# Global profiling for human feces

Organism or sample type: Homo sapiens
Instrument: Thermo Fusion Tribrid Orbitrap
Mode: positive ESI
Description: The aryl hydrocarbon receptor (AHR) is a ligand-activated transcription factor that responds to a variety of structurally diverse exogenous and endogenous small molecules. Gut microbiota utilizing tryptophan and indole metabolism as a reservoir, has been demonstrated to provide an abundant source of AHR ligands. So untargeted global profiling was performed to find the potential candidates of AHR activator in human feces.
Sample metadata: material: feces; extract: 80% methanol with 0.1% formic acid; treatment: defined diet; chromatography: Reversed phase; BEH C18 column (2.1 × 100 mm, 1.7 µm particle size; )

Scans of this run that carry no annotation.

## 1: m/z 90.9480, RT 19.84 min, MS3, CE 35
52.9892:72 59.3894:92 72.9373:999

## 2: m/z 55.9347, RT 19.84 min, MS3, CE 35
55.9346:999

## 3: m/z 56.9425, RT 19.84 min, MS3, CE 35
52.8469:94 56.9424:999

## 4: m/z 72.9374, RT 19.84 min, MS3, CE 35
55.9348:416 59.8912:115 72.9375:999

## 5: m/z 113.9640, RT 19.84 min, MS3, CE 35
72.9375:999 75.0197:103 91.3220:117

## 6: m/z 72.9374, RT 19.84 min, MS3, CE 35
55.9347:774 72.9373:999

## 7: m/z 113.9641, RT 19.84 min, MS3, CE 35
72.9375:999 86.8057:499

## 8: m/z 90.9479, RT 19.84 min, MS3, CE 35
52.2771:808 59.0273:864 61.4174:872 61.6282:835 61.8775:739 64.2542:787 66.2201:857 71.3748:877 71.6901:816 72.9370:999 80.5064:754 81.3240:773 82.0116:823 89.1155:821

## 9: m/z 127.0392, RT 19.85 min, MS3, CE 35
53.0389:110 55.0179:31 59.7170:21 109.0285:67 127.0391:999

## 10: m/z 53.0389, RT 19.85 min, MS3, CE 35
50.0527:470 50.6528:454 53.0391:999

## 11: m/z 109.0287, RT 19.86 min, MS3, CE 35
53.0391:421 80.3083:142 109.0289:999

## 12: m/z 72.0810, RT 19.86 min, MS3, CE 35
53.1593:81 55.0550:177 56.0499:130 57.0575:222 65.7876:86 70.0658:230 72.0811:999

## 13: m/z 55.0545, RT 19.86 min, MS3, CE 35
55.1749:999

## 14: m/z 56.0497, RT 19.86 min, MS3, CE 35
50.3303:917 51.9453:999 53.4384:985 54.1400:996

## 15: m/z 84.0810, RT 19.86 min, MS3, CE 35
55.0547:67 56.0497:467 67.0550:34 82.0655:83 84.0810:999

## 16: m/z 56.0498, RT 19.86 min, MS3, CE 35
50.1040:819 50.3174:735 50.9277:709 52.0279:821 52.4058:999 52.6519:668 53.7034:645 53.7971:746

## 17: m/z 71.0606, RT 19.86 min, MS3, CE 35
64.2335:344 71.0606:999

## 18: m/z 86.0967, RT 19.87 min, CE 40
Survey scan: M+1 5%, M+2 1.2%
69.0703:112 86.0967:999

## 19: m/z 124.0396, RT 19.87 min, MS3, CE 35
53.3744:63 64.9515:70 66.8051:72 78.0344:323 80.0498:467 124.0396:999

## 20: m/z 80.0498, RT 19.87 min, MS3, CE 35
53.0390:160 68.7875:25 80.0497:999

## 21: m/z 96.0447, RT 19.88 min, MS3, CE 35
68.0496:114 78.0343:160 93.7614:61 96.0446:999

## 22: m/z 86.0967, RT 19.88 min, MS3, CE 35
51.2980:674 86.0965:999

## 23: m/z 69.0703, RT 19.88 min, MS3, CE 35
56.7808:999 63.5622:826

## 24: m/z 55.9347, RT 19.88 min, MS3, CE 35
50.9251:279 51.8976:300 55.9348:999

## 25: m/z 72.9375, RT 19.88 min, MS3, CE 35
52.8805:627 72.9381:999

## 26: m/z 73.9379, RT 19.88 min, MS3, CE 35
51.5578:692 52.1127:779 73.9379:999

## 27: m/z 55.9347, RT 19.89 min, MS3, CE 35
51.3281:29 55.9346:999

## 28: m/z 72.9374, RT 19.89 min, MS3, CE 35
55.9347:568 56.0501:42 58.9543:46 72.9373:999

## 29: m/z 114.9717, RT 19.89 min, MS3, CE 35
55.9345:999 62.1354:145 66.9335:161 72.9374:291 74.0254:172 77.9483:208

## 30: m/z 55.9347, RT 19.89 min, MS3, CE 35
50.6913:481 52.1633:507 53.7433:460 54.2477:484 55.9347:999

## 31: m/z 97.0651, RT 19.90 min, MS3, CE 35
50.6437:840 51.7560:817 57.2290:905 57.4168:989 60.9392:815 61.1062:815 63.9101:793 66.5850:827 68.1714:842 68.9261:788 76.8759:858 82.0903:871 90.3897:880 93.3574:999

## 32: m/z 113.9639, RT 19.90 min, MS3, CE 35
72.9373:999

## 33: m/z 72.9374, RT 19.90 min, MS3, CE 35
54.7081:110 55.9348:318 63.3126:114 72.9374:999

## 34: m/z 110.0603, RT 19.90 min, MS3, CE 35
78.6894:271 97.8970:252 110.0603:999

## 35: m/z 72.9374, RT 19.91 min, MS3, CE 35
53.6805:937 55.2754:819 63.1048:800 72.9373:999

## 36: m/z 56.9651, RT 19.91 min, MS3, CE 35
50.2128:690 56.9652:999

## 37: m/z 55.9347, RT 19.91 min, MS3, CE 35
50.0188:999 50.3452:739 50.6069:709 55.9347:840

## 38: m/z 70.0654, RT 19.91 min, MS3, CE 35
51.8626:84 70.0652:999

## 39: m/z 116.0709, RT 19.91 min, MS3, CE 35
56.8268:999

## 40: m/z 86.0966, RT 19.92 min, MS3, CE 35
51.4599:168 54.7999:180 54.8306:200 55.5863:173 56.9016:181 62.0625:194 62.8227:203 64.3436:210 65.4336:218 69.0698:208 73.7622:175 75.9844:182 80.9109:165 86.0966:999

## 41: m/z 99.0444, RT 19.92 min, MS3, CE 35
68.9825:931 94.5828:999

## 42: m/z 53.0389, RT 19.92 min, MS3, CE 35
51.6331:999

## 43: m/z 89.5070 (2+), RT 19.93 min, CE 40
55.9347:184 72.9374:999 77.9990:147 87.0043:163 99.9483:108 113.9639:918 131.9744:44

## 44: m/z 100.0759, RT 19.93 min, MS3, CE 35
56.0498:456 100.0758:999

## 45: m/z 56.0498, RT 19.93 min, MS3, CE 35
56.0500:999

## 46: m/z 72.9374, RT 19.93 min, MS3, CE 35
55.9346:432 72.9374:999

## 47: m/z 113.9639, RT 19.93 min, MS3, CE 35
72.9373:999

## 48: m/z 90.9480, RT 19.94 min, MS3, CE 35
72.9374:999 78.4946:50 87.4558:41

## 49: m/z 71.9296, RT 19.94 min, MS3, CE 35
55.9347:676 71.9296:999

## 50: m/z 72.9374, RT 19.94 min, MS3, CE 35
55.9347:797 72.9376:999

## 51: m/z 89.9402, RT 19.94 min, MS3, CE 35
68.3560:150 71.9294:380 72.9370:999

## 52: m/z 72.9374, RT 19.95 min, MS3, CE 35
55.9346:285 66.4414:115 72.9375:999

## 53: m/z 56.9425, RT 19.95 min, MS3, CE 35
55.9347:999 56.9425:706

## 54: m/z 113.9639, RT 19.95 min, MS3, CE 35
50.2217:139 62.5407:129 72.0244:153 72.9376:999 76.7961:131 89.0726:115 90.1284:117 90.6976:117

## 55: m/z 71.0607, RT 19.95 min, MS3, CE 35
51.5243:143 55.0295:459 56.0375:485 71.0606:999

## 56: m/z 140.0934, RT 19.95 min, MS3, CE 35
56.9325:253 58.1026:231 69.5213:242 70.0404:283 71.0607:999 72.1223:249 140.0936:791

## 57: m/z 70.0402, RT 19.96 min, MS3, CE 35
54.3789:999 66.7465:855 70.0405:883

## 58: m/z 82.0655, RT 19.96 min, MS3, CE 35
55.0547:978 67.0424:682 82.0656:999

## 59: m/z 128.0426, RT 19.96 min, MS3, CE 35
55.6364:292 62.9692:292 104.2328:261 128.0431:999

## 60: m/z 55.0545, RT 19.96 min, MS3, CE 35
52.5104:999

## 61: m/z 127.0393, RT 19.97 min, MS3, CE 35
51.4830:18 53.0390:108 55.0181:33 81.0349:22 109.0279:93 127.0391:999

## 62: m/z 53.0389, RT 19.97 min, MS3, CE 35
51.0235:562 53.0388:999

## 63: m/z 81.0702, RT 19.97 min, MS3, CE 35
53.0389:999 54.2149:234 59.9990:259 74.7168:236 81.0703:525

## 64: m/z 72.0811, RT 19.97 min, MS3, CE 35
55.0543:200 56.0500:155 57.0577:255 70.0654:158 72.0811:999

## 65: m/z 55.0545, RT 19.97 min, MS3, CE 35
50.6130:907 50.8258:999

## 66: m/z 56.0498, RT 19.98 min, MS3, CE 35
56.0502:999

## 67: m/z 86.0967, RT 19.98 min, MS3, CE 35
64.8779:214 86.0965:999

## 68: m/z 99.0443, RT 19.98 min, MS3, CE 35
50.8227:807 52.0953:746 53.0526:938 53.2782:850 56.7048:882 59.1017:999 59.1615:855 59.4954:827 59.6427:896 70.5747:832 71.3264:938 82.9526:755 84.0826:819 91.3457:844

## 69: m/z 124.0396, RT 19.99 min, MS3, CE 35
53.2861:62 55.6994:58 58.2626:56 72.7322:54 78.0342:255 79.8897:53 80.0496:532 96.0446:106 124.0396:999

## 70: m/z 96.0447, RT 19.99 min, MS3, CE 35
63.3972:47 68.0498:109 69.2467:47 70.8686:50 78.0341:161 96.0445:999

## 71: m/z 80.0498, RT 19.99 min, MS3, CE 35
53.0389:182 80.0497:999

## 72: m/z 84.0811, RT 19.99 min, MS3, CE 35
55.0546:75 56.0497:468 67.0550:37 82.0654:80 84.0809:999

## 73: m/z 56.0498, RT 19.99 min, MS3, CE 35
50.3793:934 52.5094:856 52.5753:963 53.5829:999

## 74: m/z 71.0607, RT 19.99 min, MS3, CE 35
55.0299:284 71.0610:999

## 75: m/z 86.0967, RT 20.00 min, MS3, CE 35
51.0142:812 51.3740:888 51.5569:774 54.4954:755 56.1435:929 56.4032:778 59.5114:851 60.6849:800 62.8196:794 64.6452:881 67.6824:809 79.4135:741 83.3958:734 86.0970:999

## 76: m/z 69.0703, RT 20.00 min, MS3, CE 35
51.0999:710 51.6996:619 51.8519:999 54.4274:714 57.4607:771 61.3020:783 62.9179:669

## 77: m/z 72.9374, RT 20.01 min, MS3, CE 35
55.9347:419 72.9374:999

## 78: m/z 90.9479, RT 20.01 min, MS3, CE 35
51.7056:90 52.3463:98 60.4091:99 62.7882:87 63.4661:98 66.2678:92 68.0955:89 69.0277:91 72.9374:999 74.4293:84 76.9630:96 78.6330:88 82.7410:102 84.7218:103

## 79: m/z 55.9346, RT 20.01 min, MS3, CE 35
53.4887:419 55.9348:999

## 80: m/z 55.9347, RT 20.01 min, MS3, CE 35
55.4098:46 55.9347:999

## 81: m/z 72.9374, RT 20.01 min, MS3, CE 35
51.6469:47 51.9627:55 55.5740:46 55.9347:474 72.9374:999

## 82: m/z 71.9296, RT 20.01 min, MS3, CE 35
55.9347:999 59.8884:84 71.9293:478

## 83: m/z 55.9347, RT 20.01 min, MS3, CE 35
51.0236:864 51.0592:999 52.4988:827 53.0851:918 54.2080:966

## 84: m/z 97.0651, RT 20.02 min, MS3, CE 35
82.0326:992 85.4338:999
